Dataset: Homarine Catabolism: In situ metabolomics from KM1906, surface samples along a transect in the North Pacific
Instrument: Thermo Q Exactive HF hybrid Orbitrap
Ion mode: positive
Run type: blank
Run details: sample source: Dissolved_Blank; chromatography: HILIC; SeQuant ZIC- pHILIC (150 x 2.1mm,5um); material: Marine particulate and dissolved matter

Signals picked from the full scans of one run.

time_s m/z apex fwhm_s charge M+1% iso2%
23 138.066 2.2e4 17 - - -
23 210.028 2.0e4 71 - - -
23 215.164 1.9e4 21 - - -
23 170.118 1.6e4 18 - - -
23 78.956 1.6e4 9 - - -
24 255.075 3.2e4 63 - - -
24 227.384 2.3e4 10 - - -
24 234.133 2.0e4 9 - - -
24 709.515 1.9e4 19 - - -
24 228.123 1.8e4 12 - - -
24 189.148 1.5e4 17 - - -
25 287.121 1.5e4 26 - - -
26 60.058 1.6e4 78 - - -
27 208.934 2.2e4 71 - - -
27 226.211 1.6e4 20 - - -
28 171.102 2.4e4 25 - - -
28 359.205 2.0e4 26 - - -
28 164.107 1.9e4 15 - - -
28 168.138 1.7e4 8 - - -
28 202.144 1.7e4 24 - - -
28 452.295 1.6e4 10 - - -
28 209.154 1.6e4 24 - - -
28 153.127 1.6e4 31 - - -
28 416.373 1.5e4 7 - - -
29 105.045 4.2e4 18 - - -
29 183.030 2.2e4 25 - - -
29 126.091 2.0e4 43 - - -
29 216.067 1.7e4 8 - - -
29 140.011 1.6e4 13 - - -
30 109.076 2.9e4 16 - - -
32 212.033 2.9e4 81 - - -
32 288.113 5.4e4 68 - - -
32 256.165 2.6e4 73 - - -
32 394.352 1.8e4 18 - - -
32 121.101 1.7e4 23 - - -
32 130.123 1.6e4 16 - - -
33 84.058 3.0e4 28 - - -
33 230.916 1.7e4 10 - - -
33 432.238 1.6e4 13 - - -
33 171.160 1.5e4 9 - - -
35 384.146 2.1e4 26 - - -
35 246.243 1.9e4 49 - - -
35 275.278 1.6e4 11 - - -
36 187.126 3.2e4 65 - - -
36 314.148 2.9e4 42 - - -
36 493.327 2.0e4 27 - - -
37 139.050 1.9e4 13 - - -
37 537.166 1.5e4 38 - - -
38 225.134 1.9e4 82 - - -
38 227.212 1.5e4 8 - - -
39 384.358 3.6e4 83 - - -
39 184.038 2.8e4 27 - - -
39 383.114 2.2e4 55 - - -
39 240.170 2.1e4 8 - - -
40 261.143 1.8e4 27 - - -
41 107.061 3.3e4 25 - - -
41 339.088 3.0e4 82 - - -
41 120.056 2.7e4 15 - - -
41 168.946 2.6e4 67 - - -
41 126.066 2.0e4 25 - - -
42 342.108 6.3e4 84 - - -
42 85.051 2.6e4 6 - - -
42 242.223 2.5e4 36 - - -
42 218.211 2.0e4 68 - - -
42 97.051 1.5e4 14 - - -
42 135.117 1.5e4 12 - - -
43 96.056 3.3e4 10 - - -
43 382.130 2.2e4 26 - - -
43 138.091 1.7e4 35 - - -
44 475.297 2.5e4 85 - - -
44 552.871 2.1e4 53 - - -
44 216.159 1.5e4 6 - - -
45 181.014 2.3e4 32 - - -
45 234.918 2.2e4 27 - - -
45 420.332 1.9e4 46 - - -
45 234.134 1.7e4 12 - - -
45 65.027 1.7e4 16 - - -
45 194.997 1.6e4 20 - - -
46 84.058 2.9e4 44 - - -
46 239.128 2.1e4 72 - - -
46 306.181 1.8e4 33 - - -
47 141.113 8.0e4 46 - - -
47 256.059 2.5e4 62 - - -
47 88.022 1.7e4 10 - - -
48 315.301 3.9e4 76 - - -
48 170.154 2.1e4 37 - - -
48 131.162 1.8e4 6 - - -
48 437.346 1.7e4 28 - - -
48 213.064 1.7e4 54 - - -
48 213.094 1.6e4 38 - - -
48 101.116 1.6e4 25 - - -
48 112.112 1.6e4 22 - - -
48 288.253 1.5e4 15 - - -
49 178.986 3.3e4 92 - - -
49 438.379 1.8e4 73 - - -
49 199.144 1.8e4 27 - - -
49 170.118 1.7e4 37 - - -
50 154.086 1.8e4 43 - - -
50 226.211 1.6e4 26 - - -
51 185.154 1.7e4 51 - - -
